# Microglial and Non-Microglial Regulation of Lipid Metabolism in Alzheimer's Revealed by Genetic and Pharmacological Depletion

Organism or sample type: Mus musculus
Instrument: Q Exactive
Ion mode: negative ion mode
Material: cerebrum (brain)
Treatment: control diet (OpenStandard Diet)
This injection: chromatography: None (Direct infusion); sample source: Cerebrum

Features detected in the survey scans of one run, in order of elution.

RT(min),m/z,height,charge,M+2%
3.48,634.335,2.7e4,-,-
3.48,796.509,2.5e4,-,-
3.48,911.559,2.5e4,-,-
3.48,803.560,2.5e4,-,-
3.48,846.525,2.4e4,-,-
3.48,560.270,2.3e4,-,-
3.48,680.954,2.3e4,-,-
3.48,608.474,2.3e4,-,-
3.48,568.266,2.2e4,-,-
3.48,902.530,2.1e4,-,-
3.48,656.552,2.1e4,-,-
3.50,721.461,2.6e4,-,-
3.50,819.515,2.2e4,-,-
3.50,842.502,1.7e4,-,-
3.51,617.945,1.3e4,-,-
3.52,944.822,2.6e4,-,-
3.52,957.786,2.1e4,-,-
3.52,593.285,1.9e4,-,-
3.52,575.466,1.9e4,-,-
3.52,994.941,1.9e4,-,-
3.53,555.439,2.0e4,-,-
3.54,699.588,2.1e4,-,-
3.54,876.584,2.1e4,-,-
3.54,818.839,2.1e4,-,-
3.54,584.949,2.0e4,-,-
3.55,608.283,5.1e4,-,-
3.55,710.970,2.7e4,-,-
3.55,781.530,2.4e4,-,-
3.55,666.441,2.2e4,-,-
3.55,813.446,1.9e4,-,-
3.55,816.530,1.9e4,-,-
3.57,694.615,2.7e4,-,-
3.57,594.289,2.1e4,-,-
3.59,664.346,3.5e4,-,-
3.59,580.270,3.4e4,-,-
3.59,850.521,3.2e4,-,-
3.59,704.302,2.3e4,-,-
3.59,728.511,2.0e4,-,-
3.59,617.355,1.4e4,-,-
3.60,778.573,5.7e4,1,-
3.60,589.460,4.6e4,-,-
3.60,560.453,3.7e4,-,-
3.60,565.281,3.4e4,-,-
3.60,570.339,3.3e4,-,-
3.60,870.620,3.2e4,-,-
3.60,968.845,2.9e4,-,-
3.60,787.565,2.6e4,-,-
3.60,759.536,2.5e4,-,-
3.60,803.561,2.3e4,-,-
3.60,568.324,2.1e4,-,-
3.60,587.344,1.9e4,-,-
3.61,728.009,5.8e4,-,-
3.61,709.941,5.7e4,-,-
3.61,776.557,5.6e4,-,-
3.61,726.499,5.6e4,2,-
3.61,794.567,5.6e4,-,-
3.61,746.485,5.2e4,-,-
3.61,876.621,4.8e4,-,-
3.61,893.932,4.5e4,-,-
3.61,988.841,4.3e4,-,-
3.61,587.502,3.4e4,-,-
3.61,575.315,3.3e4,-,-
3.61,734.416,3.3e4,-,-
3.61,557.334,3.2e4,-,-
3.61,874.605,3.2e4,-,-
3.61,812.578,3.2e4,-,-
3.61,593.448,3.0e4,-,-
3.61,559.471,3.0e4,-,-
3.61,796.510,3.0e4,-,-
3.61,600.510,3.0e4,-,-
3.61,826.431,2.8e4,-,-
3.61,880.608,2.7e4,-,-
3.61,818.532,2.5e4,-,-
3.61,807.548,2.4e4,-,-
3.61,981.842,2.3e4,-,-
3.61,634.946,2.1e4,-,-
3.62,793.435,2.7e4,-,-
3.63,729.454,5.6e4,-,-
3.63,723.514,4.0e4,-,-
3.63,686.855,3.9e4,-,-
3.63,907.531,3.2e4,-,-
3.63,856.507,3.2e4,-,-
3.63,613.539,3.0e4,-,-
3.63,655.419,2.7e4,-,-
3.63,637.445,2.5e4,-,-
3.63,803.527,2.4e4,-,-
3.63,585.487,2.3e4,-,-
3.63,721.461,2.1e4,-,-
3.64,768.544,4.8e4,-,-
3.64,678.463,4.4e4,-,-
3.64,664.426,4.4e4,-,-
3.64,790.937,3.1e4,-,-
3.64,876.933,3.0e4,-,-
3.64,967.085,3.0e4,-,-
3.64,880.507,3.0e4,-,-
3.64,583.471,2.8e4,-,-
3.64,680.361,2.0e4,-,-
3.66,788.972,2.5e4,-,-
3.68,722.339,5.3e4,-,-
3.68,983.810,3.5e4,-,-
